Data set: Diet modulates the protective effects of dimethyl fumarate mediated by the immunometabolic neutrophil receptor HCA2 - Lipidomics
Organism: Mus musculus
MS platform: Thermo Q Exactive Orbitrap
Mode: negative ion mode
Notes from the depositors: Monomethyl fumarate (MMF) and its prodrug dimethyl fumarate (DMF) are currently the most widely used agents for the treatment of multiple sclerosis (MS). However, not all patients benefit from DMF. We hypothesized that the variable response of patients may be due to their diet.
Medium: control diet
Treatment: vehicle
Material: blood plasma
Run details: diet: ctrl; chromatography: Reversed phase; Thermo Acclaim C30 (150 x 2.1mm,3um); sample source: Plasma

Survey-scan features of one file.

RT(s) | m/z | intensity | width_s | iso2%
943 | 842.631 | 4.9e4 | 14 | -
943 | 958.810 | 4.1e4 | 10 | -
943 | 1484.585 | 3.9e4 | 23 | -
943 | 718.577 | 3.9e4 | 12 | -
945 | 886.658 | 5.7e5 | 18 | 16
945 | 833.679 | 4.5e5 | 15 | 13
945 | 939.683 | 4.1e5 | 15 | 19
945 | 1007.671 | 2.4e5 | 18 | 17
945 | 752.563 | 2.2e5 | 10 | 11
945 | 1075.658 | 1.6e5 | 18 | 24
945 | 637.592 | 1.4e5 | 12 | -
945 | 1143.646 | 1.4e5 | 19 | 26
945 | 970.731 | 1.3e5 | 10 | -
945 | 1211.634 | 1.3e5 | 19 | 25
945 | 1036.756 | 1.2e5 | 13 | -
945 | 726.548 | 1.2e5 | 10 | -
945 | 954.645 | 1.2e5 | 15 | -
945 | 901.666 | 1.1e5 | 15 | -
945 | 1279.620 | 1.0e5 | 28 | -
945 | 1415.595 | 7.4e4 | 28 | -
945 | 773.656 | 6.9e4 | 16 | -
945 | 969.654 | 6.4e4 | 16 | -
945 | 1039.725 | 6.4e4 | 8 | -
945 | 944.718 | 6.2e4 | 10 | -
945 | 885.713 | 6.0e4 | 13 | -
945 | 591.586 | 5.4e4 | 8 | -
945 | 1090.621 | 4.8e4 | 12 | -
945 | 1551.570 | 4.6e4 | 34 | -
945 | 654.583 | 4.5e4 | 8 | -
945 | 1037.640 | 4.2e4 | 13 | -
945 | 828.531 | 4.2e4 | 8 | -
945 | 627.562 | 3.9e4 | 8 | -
947 | 854.677 | 5.3e5 | 13 | -
947 | 782.610 | 4.8e5 | 14 | 13
947 | 678.607 | 4.5e5 | 11 | -
947 | 632.601 | 3.1e5 | 11 | -
947 | 808.671 | 2.2e5 | 13 | -
947 | 695.598 | 1.6e5 | 11 | -
947 | 668.579 | 1.4e5 | 11 | 36
947 | 892.647 | 1.1e5 | 14 | -
947 | 744.594 | 1.1e5 | 17 | -
947 | 692.622 | 1.0e5 | 19 | -
947 | 850.598 | 9.9e4 | 13 | -
947 | 922.660 | 7.6e4 | 12 | -
947 | 646.617 | 7.5e4 | 20 | -
947 | 1022.634 | 6.0e4 | 15 | -
947 | 990.749 | 5.6e4 | 9 | -
947 | 918.589 | 5.3e4 | 11 | -
947 | 1104.744 | 4.9e4 | 11 | -
947 | 986.576 | 4.5e4 | 9 | -
947 | 874.867 | 3.8e4 | 34 | -
950 | 856.626 | 3.2e5 | 13 | 16
950 | 812.667 | 2.9e5 | 13 | -
950 | 918.664 | 9.8e4 | 18 | -
950 | 924.615 | 7.7e4 | 10 | -
950 | 630.888 | 3.9e4 | 34 | -
950 | 662.612 | 3.9e4 | 8 | -
951 | 701.608 | 4.4e5 | 17 | -
951 | 816.615 | 3.5e5 | 13 | -
951 | 790.601 | 7.5e4 | 24 | -
951 | 884.602 | 6.4e4 | 13 | -
954 | 806.610 | 6.5e5 | 14 | -
954 | 674.588 | 5.7e5 | 12 | 35
954 | 874.599 | 1.4e5 | 14 | 25
954 | 942.584 | 7.1e4 | 11 | -
954 | 800.517 | 7.1e4 | 8 | -
954 | 802.515 | 7.1e4 | 8 | -
954 | 1010.574 | 6.3e4 | 8 | -
954 | 874.657 | 6.0e4 | 29 | -
954 | 698.632 | 4.9e4 | 11 | -
955 | 728.644 | 2.3e5 | 12 | -
955 | 946.692 | 1.8e5 | 15 | -
955 | 848.642 | 1.5e5 | 16 | 18
955 | 932.795 | 1.2e5 | 10 | -
955 | 945.689 | 1.1e5 | 14 | -
955 | 752.604 | 1.0e5 | 12 | -
955 | 1229.640 | 8.8e4 | 18 | -
955 | 1014.679 | 5.5e4 | 12 | -
955 | 1081.666 | 4.4e4 | 10 | -
955 | 938.689 | 3.9e4 | 24 | -
955 | 1584.508 | 3.8e4 | 20 | -
955 | 768.553 | 3.7e4 | 8 | -
955 | 1324.595 | 3.7e4 | 15 | -
958 | 890.696 | 7.3e5 | 10 | 13
958 | 1321.589 | 5.3e5 | 18 | 23
958 | 877.703 | 4.7e5 | 14 | 17
958 | 842.675 | 4.4e5 | 12 | -
958 | 652.590 | 3.4e5 | 11 | -
958 | 835.650 | 2.9e5 | 26 | 42
958 | 1782.327 | 2.7e5 | 12 | 55
958 | 1714.339 | 2.4e5 | 12 | 60
958 | 1039.612 | 2.3e5 | 15 | 43
958 | 1107.600 | 2.1e5 | 18 | 52
958 | 794.608 | 2.0e5 | 11 | -
958 | 958.685 | 2.0e5 | 11 | -
958 | 1525.552 | 1.9e5 | 20 | 28
958 | 1335.606 | 1.9e5 | 18 | -
958 | 606.584 | 1.9e5 | 14 | -
958 | 991.609 | 1.8e5 | 11 | 26
958 | 796.668 | 1.8e5 | 10 | -
